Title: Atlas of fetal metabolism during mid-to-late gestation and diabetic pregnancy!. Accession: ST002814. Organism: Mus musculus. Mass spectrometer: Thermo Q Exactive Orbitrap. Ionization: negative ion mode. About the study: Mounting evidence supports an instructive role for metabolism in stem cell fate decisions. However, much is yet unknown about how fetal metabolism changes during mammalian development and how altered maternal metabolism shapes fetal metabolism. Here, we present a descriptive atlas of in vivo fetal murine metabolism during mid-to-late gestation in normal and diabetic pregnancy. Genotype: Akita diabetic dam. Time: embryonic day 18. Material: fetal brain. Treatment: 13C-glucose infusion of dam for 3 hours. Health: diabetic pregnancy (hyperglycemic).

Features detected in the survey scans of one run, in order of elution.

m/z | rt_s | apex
260.1248 | 585 | 2.6e4
400.0408 | 585 | 2.1e4
302.0643 | 585 | 2.1e4
566.1222 | 588 | 2.3e5
569.1322 | 588 | 1.3e5
545.1015 | 588 | 1.1e5
400.9641 | 588 | 2.7e4
152.5334 | 588 | 1.9e4
200.0554 | 591 | 6.7e4
121.5182 | 591 | 6.5e4
810.0787 | 591 | 6.2e4
705.1496 | 591 | 5.5e4
244.0456 | 591 | 4.2e4
303.1542 | 591 | 3.8e4
514.1703 | 591 | 3.2e4
406.1825 | 591 | 3.1e4
274.1405 | 591 | 2.4e4
226.0351 | 591 | 2.2e4
114.0184 | 591 | 1.7e4
443.0157 | 594 | 1.6e5
492.0855 | 594 | 1.4e5
495.1097 | 594 | 1.4e5
403.0084 | 594 | 1.0e5
545.1488 | 594 | 9.0e4
629.1563 | 594 | 8.7e4
513.1208 | 594 | 8.0e4
182.9553 | 594 | 7.3e4
187.9946 | 594 | 6.3e4
479.0368 | 594 | 5.8e4
475.0862 | 594 | 5.5e4
129.0418 | 594 | 5.3e4
444.1017 | 594 | 5.3e4
130.5332 | 594 | 4.8e4
459.0650 | 594 | 4.8e4
75.7708 | 594 | 4.4e4
585.0943 | 594 | 4.2e4
341.0383 | 594 | 4.1e4
341.0299 | 594 | 4.1e4
415.5199 | 594 | 4.1e4
521.0197 | 594 | 4.1e4
